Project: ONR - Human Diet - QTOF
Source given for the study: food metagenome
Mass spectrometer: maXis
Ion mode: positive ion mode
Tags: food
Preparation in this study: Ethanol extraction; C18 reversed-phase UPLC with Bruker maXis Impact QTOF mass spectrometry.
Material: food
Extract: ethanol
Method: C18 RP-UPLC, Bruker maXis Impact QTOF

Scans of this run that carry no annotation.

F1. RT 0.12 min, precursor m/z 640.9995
|| # || M/Z || Intensity ||
|| 1 || 602.0220 || 1000 ||
|| 2 || 622.0281 || 310 ||
|| 3 || 135.0103 || 265 ||

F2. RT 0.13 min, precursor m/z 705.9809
|| # || M/Z || Intensity ||
|| 1 || 644.0087 || 1000 ||
|| 2 || 602.0234 || 181 ||
|| 3 || 705.9880 || 159 ||
|| 4 || 645.0104 || 122 ||
|| 5 || 135.0017 || 95 ||
|| 6 || 685.9706 || 81 ||
|| 7 || 540.0091 || 58 ||
|| 8 || 622.0153 || 47 ||
|| 9 || 582.0092 || 46 ||

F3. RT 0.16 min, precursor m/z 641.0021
|| # || M/Z || Intensity ||
|| 1 || 602.0216 || 1000 ||
|| 2 || 116.8204 || 423 ||
|| 3 || 603.0245 || 344 ||
|| 4 || 460.8667 || 332 ||

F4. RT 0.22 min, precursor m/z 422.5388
|| # || M/Z || Intensity ||
|| 1 || 219.0824 || 1000 ||
|| 2 || 365.1068 || 805 ||
|| 3 || 90.9770 || 739 ||
|| 4 || 158.9636 || 521 ||
|| 5 || 285.0922 || 484 ||
|| 6 || 177.0244 || 312 ||
|| 7 || 216.9243 || 302 ||
|| 8 || 80.9474 || 287 ||
|| 9 || 226.9503 || 247 ||
|| 10 || 191.0751 || 220 ||

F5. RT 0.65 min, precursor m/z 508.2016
|| # || M/Z || Intensity ||
|| 1 || 120.0804 || 1000 ||
|| 2 || 166.0860 || 788 ||
|| 3 || 199.0427 || 196 ||
|| 4 || 121.0865 || 85 ||
|| 5 || 167.0895 || 79 ||
|| 6 || 506.2102 || 71 ||
|| 7 || 149.0602 || 55 ||
|| 8 || 200.0481 || 36 ||
|| 9 || 230.1365 || 35 ||
|| 10 || 249.1593 || 27 ||

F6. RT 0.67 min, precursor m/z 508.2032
|| # || M/Z || Intensity ||
|| 1 || 120.0804 || 1000 ||
|| 2 || 166.0852 || 964 ||
|| 3 || 199.0423 || 247 ||
|| 4 || 121.0849 || 87 ||
|| 5 || 167.0899 || 83 ||
|| 6 || 149.0587 || 72 ||
|| 7 || 506.2036 || 62 ||
|| 8 || 230.1391 || 51 ||
|| 9 || 347.0960 || 47 ||
|| 10 || 103.0545 || 46 ||

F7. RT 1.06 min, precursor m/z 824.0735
|| # || M/Z || Intensity ||
|| 1 || 203.0524 || 1000 ||
|| 2 || 644.0084 || 460 ||
|| 3 || 645.0094 || 100 ||
|| 4 || 204.0547 || 94 ||
|| 5 || 365.1039 || 42 ||
|| 6 || 135.0030 || 33 ||
|| 7 || 205.0525 || 24 ||

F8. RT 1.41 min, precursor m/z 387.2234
|| # || M/Z || Intensity ||
|| 1 || 152.0567 || 1000 ||
|| 2 || 270.1937 || 169 ||
|| 3 || 118.0864 || 112 ||
|| 4 || 135.0308 || 85 ||
|| 5 || 116.0694 || 70 ||
|| 6 || 227.1009 || 67 ||
|| 7 || 171.1135 || 58 ||
|| 8 || 143.1183 || 47 ||
|| 9 || 258.0972 || 46 ||
|| 10 || 107.0500 || 42 ||

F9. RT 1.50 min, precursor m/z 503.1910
|| # || M/Z || Intensity ||
|| 1 || 503.1881 || 1000 ||
|| 2 || 148.0620 || 284 ||
|| 3 || 220.1203 || 223 ||
|| 4 || 202.1090 || 185 ||
|| 5 || 129.1013 || 138 ||
|| 6 || 122.0240 || 91 ||
|| 7 || 221.1201 || 89 ||
|| 8 || 149.0651 || 76 ||
|| 9 || 136.0736 || 71 ||
|| 10 || 382.1666 || 57 ||

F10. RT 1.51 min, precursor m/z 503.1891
|| # || M/Z || Intensity ||
|| 1 || 503.1879 || 1000 ||
|| 2 || 148.0612 || 374 ||
|| 3 || 220.1190 || 196 ||
|| 4 || 202.1086 || 172 ||
|| 5 || 129.1047 || 78 ||
|| 6 || 122.0236 || 45 ||
|| 7 || 149.0643 || 44 ||
|| 8 || 185.0810 || 38 ||
|| 9 || 244.1673 || 33 ||
|| 10 || 160.0613 || 32 ||

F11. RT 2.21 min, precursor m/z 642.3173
|| # || M/Z || Intensity ||
|| 1 || 642.3239 || 1000 ||
|| 2 || 602.0155 || 413 ||
|| 3 || 331.1583 || 302 ||
|| 4 || 365.1504 || 169 ||
|| 5 || 382.2019 || 152 ||
|| 6 || 234.1060 || 145 ||
|| 7 || 185.1292 || 134 ||
|| 8 || 185.0904 || 126 ||
|| 9 || 197.1071 || 123 ||
|| 10 || 135.0019 || 120 ||

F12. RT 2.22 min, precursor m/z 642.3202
|| # || M/Z || Intensity ||
|| 1 || 642.3149 || 1000 ||
|| 2 || 602.0185 || 247 ||
|| 3 || 365.1564 || 231 ||
|| 4 || 331.1628 || 187 ||
|| 5 || 234.1079 || 165 ||
|| 6 || 135.0044 || 140 ||
|| 7 || 197.1011 || 139 ||
|| 8 || 129.1010 || 108 ||
